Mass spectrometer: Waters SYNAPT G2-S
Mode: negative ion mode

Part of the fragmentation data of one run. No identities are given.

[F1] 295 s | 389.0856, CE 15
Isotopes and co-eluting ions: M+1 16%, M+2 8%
<peaks>
• 165.0184   0.10
• 166.0260   0.11
• 167.0352   0.23
• 180.0418   0.48
• 218.0923   0.12
• 219.0641   0.10
• 233.0800   0.13
• 233.1166   0.09
• 235.0960   0.61
• 250.1169   0.12
• 263.1276   0.14
• 307.1154   0.16
• 345.1512   0.27
• 389.0863   1.00
</peaks>

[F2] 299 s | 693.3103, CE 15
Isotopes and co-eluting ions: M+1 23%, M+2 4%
<peaks>
• 102.9508   0.75
• 112.9854   1.00
• 248.9569   0.51
• 293.9699   0.56
• 343.0329   0.67
• 411.0647   0.53
• 421.0126   0.54
• 433.0263   0.54
• 443.9946   0.52
• 511.1378   0.59
• 531.9650   0.54
• 548.0848   0.57
• 597.4880   0.74
• 628.1346   0.54
</peaks>

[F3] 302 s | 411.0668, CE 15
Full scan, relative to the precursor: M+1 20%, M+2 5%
<peaks>
• 59.0710   0.15
• 166.0259   0.16
• 179.0381   0.15
• 232.0719   0.16
• 234.0878   0.36
• 247.0938   0.99
• 255.0569   0.27
• 299.0480   0.16
• 300.0583   0.17
• 300.0657   0.16
• 329.0975   0.59
• 345.1529   1.00
• 346.1545   0.28
• 411.0675   0.59
</peaks>

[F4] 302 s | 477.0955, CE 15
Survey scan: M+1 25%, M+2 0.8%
<peaks>
• 124.0074   0.16
• 186.0989   0.14
• 187.0016   0.15
• 235.0953   0.23
• 240.0412   0.14
• 271.1685   0.30
• 272.1705   0.16
• 301.0702   1.00
• 302.0750   0.14
• 305.0954   0.19
• 345.1511   0.14
• 400.0526   0.15
• 411.0655   0.29
• 413.2187   0.15
</peaks>

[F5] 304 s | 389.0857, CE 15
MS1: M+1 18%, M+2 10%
<peaks>
• 165.0189   0.52
• 166.0217   0.31
• 167.0367   0.77
• 169.1215   0.42
• 181.0493   0.59
• 207.1036   0.36
• 212.1363   0.26
• 233.0775   0.43
• 235.0983   0.94
• 248.1042   0.68
• 248.1109   0.25
• 250.1202   0.37
• 263.1298   0.40
• 389.0824   1.00
</peaks>

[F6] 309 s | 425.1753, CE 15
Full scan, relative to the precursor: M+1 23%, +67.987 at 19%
<peaks>
• 136.0535   0.04
• 149.0595   0.23
• 150.0667   0.08
• 151.0745   0.04
• 204.1149   0.06
• 218.1292   0.14
• 219.1372   1.00
• 220.1400   0.18
• 262.1182   0.04
• 263.1258   0.41
• 264.1313   0.09
• 425.1770   0.17
</peaks>

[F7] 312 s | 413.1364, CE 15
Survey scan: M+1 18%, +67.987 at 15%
<peaks>
• 113.0249   0.10
• 345.1512   1.00
• 346.1541   0.22
</peaks>

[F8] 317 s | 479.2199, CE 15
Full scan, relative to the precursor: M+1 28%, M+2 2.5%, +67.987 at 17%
<peaks>
• 85.0288   0.03
• 86.0027   0.04
• 164.9691   0.03
• 201.9707   0.04
• 208.1438   0.03
• 231.1362   0.03
• 243.0615   0.07
• 285.1831   0.06
• 302.0725   0.03
• 303.0799   0.03
• 303.1919   0.05
• 374.4370   0.03
• 413.2130   0.11
• 479.2197   1.00
</peaks>

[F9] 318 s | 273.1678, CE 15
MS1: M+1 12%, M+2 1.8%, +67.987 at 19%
<peaks>
• 80.9634   0.28
• 114.9412   0.16
• 135.0449   0.27
• 204.0313   1.00
• 209.8692   0.19
• 228.8803   0.21
• 229.0073   0.15
• 243.0846   0.27
• 255.9951   0.13
</peaks>

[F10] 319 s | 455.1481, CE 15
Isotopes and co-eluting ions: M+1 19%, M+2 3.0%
<peaks>
• 113.0240   0.61
• 114.0269   0.52
• 117.0186   1.00
• 133.0267   0.59
• 165.1289   0.72
• 184.8779   0.62
• 197.9966   0.57
• 235.1672   0.48
• 243.0140   0.81
• 279.1214   0.91
• 282.1382   0.49
• 299.0516   0.58
• 370.6628   0.49
• 413.2163   0.59
</peaks>

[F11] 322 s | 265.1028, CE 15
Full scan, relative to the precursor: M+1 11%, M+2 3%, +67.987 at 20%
<peaks>
• 129.0361   0.44
• 154.0060   0.20
• 154.8864   0.14
• 156.1042   1.00
• 165.0494   0.37
• 165.0547   0.85
• 176.0905   0.30
• 180.1338   0.38
• 191.0671   0.17
• 207.0949   0.24
• 207.1011   0.18
• 219.1006   0.26
• 221.0777   0.30
• 230.8565   0.17
</peaks>

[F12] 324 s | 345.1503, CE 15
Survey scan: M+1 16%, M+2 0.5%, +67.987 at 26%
<peaks>
• 67.9927   0.11
• 74.8764   0.10
• 95.0132   0.10
• 113.0239   0.40
• 124.0072   0.14
• 155.0676   0.14
• 190.8438   0.12
• 262.8127   0.12
• 263.1467   0.11
• 264.1945   0.12
• 277.7525   0.11
• 286.1900   0.12
• 336.8437   0.17
• 345.1507   1.00
</peaks>

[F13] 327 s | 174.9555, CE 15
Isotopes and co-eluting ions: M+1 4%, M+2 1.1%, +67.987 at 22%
<peaks>
• 86.9770   1.00
</peaks>

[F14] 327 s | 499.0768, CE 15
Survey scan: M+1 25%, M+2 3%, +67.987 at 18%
<peaks>
• 113.0235   0.32
• 114.9912   0.30
• 175.0225   0.31
• 197.0620   0.56
• 229.0038   0.27
• 243.1003   0.30
• 251.0781   0.34
• 320.1736   0.24
• 344.0069   0.26
• 373.0915   1.00
• 430.2142   0.32
• 431.1891   0.42
• 436.9649   0.24
• 481.1954   0.32
</peaks>

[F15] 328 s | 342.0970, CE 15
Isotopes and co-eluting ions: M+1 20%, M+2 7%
<peaks>
• 122.0370   0.04
• 135.0444   0.17
• 262.1417   1.00
• 263.1453   0.26
• 264.1498   0.03
• 342.0974   0.33
</peaks>

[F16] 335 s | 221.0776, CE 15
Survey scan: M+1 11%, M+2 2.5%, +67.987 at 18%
<peaks>
• 107.0482   0.35
• 147.0418   0.90
• 149.0588   1.00
• 153.0908   0.65
• 175.0687   0.33
• 175.0785   0.57
• 179.1067   0.61
• 221.0745   0.65
</peaks>

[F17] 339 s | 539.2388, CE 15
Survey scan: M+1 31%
<peaks>
• 113.0236   0.35
• 116.9290   0.66
• 149.0601   0.42
• 259.0063   0.30
• 319.0903   1.00
• 320.0949   0.41
• 337.2342   0.50
• 361.0755   0.30
• 363.0497   0.32
• 366.3518   0.30
• 493.0728   0.31
• 495.0723   0.60
• 495.1199   0.34
• 539.2388   0.64
</peaks>

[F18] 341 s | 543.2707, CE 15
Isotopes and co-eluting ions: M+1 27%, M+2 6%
<peaks>
• 85.0290   0.01
• 113.0234   0.01
• 319.0922   0.01
• 320.0955   0.01
• 337.2347   0.01
• 425.2484   0.01
• 426.2532   0.01
• 461.1336   0.01
• 496.1207   0.01
• 525.2603   0.02
• 543.2700   1.00
</peaks>

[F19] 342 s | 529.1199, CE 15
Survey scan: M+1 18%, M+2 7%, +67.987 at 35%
<peaks>
• 113.0272   0.06
• 149.0584   0.19
• 221.0681   0.05
• 265.0552   0.15
• 266.0577   0.04
• 284.0984   0.03
• 285.1056   0.12
• 319.0865   0.14
• 320.0968   0.04
• 461.1352   1.00
• 462.1408   0.26
• 473.1420   0.03
• 484.1573   0.04
</peaks>

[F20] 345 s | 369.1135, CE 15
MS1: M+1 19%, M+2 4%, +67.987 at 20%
<peaks>
• 135.0449   0.31
• 136.0482   0.04
• 163.0392   1.00
• 164.0426   0.12
• 178.0624   0.37
• 193.0854   0.14
</peaks>

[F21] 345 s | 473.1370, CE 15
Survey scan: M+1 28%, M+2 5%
<peaks>
• 71.0118   0.09
• 85.0287   0.12
• 113.0245   0.15
• 132.0572   0.08
• 145.0683   0.09
• 150.1481   0.08
• 251.1068   0.08
• 253.1229   0.25
• 297.1109   1.00
• 297.2017   0.28
• 305.1487   0.09
• 409.1402   0.10
• 427.1894   0.08
• 473.1363   0.30
</peaks>

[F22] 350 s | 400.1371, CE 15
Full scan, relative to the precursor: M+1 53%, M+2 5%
<peaks>
• 109.0291   0.03
• 122.0385   0.04
• 180.1092   0.03
• 191.1046   0.06
• 219.1011   1.00
• 220.1053   0.09
• 227.1270   0.03
• 236.1264   0.07
• 320.1826   0.54
• 321.1862   0.18
• 400.1376   0.57
</peaks>

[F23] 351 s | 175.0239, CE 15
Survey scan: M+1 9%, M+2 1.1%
<peaks>
• 67.6599   0.84
• 71.8426   1.00
• 133.0649   0.95
</peaks>

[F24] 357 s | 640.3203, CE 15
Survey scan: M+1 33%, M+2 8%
<peaks>
• 74.0252   0.01
• 113.0238   0.01
• 402.2939   0.01
• 420.3050   0.01
• 443.1675   0.01
• 464.2933   0.16
• 465.2962   0.06
• 466.2970   0.01
• 565.2887   0.01
• 578.3209   0.01
• 579.3267   0.01
• 622.3065   0.02
• 623.3135   0.01
• 640.3208   1.00
</peaks>

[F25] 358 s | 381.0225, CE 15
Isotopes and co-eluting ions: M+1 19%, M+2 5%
<peaks>
• 134.0367   0.09
• 149.0586   0.05
• 151.0021   0.06
• 164.0110   0.11
• 199.0398   0.13
• 201.0182   0.06
• 229.0145   0.08
• 242.0578   0.07
• 268.0349   0.07
• 286.0448   0.10
• 301.0684   1.00
• 302.0707   0.15
• 303.0717   0.06
• 381.0212   0.24
</peaks>

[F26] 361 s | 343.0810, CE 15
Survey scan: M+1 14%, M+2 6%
<peaks>
• 75.0088   0.03
• 79.9562   0.03
• 85.0288   0.05
• 121.0650   0.05
• 137.0605   0.04
• 149.0597   0.51
• 150.0674   0.07
• 151.0747   0.03
• 165.0546   0.09
• 219.1371   0.31
• 220.1401   0.06
• 229.0153   0.45
• 230.0185   0.06
• 343.0803   1.00
</peaks>

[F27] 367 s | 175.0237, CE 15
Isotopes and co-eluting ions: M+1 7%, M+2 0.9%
<peaks>
• 56.0403   1.00
• 84.9594   0.43
• 108.0202   0.37
</peaks>

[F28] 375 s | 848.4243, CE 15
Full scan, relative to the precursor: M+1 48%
<peaks>
• 349.9616   0.03
• 385.1631   0.12
• 387.1658   0.04
• 539.2406   0.49
• 540.2418   0.12
• 541.2544   1.00
• 542.2598   0.19
</peaks>

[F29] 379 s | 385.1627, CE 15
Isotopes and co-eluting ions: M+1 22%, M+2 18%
<peaks>
• 79.9573   0.01
• 96.9598   0.12
• 98.9548   0.01
• 196.0552   0.01
• 211.1332   0.03
• 213.1480   0.02
• 385.1636   1.00
</peaks>

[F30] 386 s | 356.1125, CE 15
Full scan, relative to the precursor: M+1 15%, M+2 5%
<peaks>
• 135.0450   0.11
• 191.0706   0.03
• 276.1576   1.00
• 277.1609   0.16
• 356.1125   0.36
</peaks>
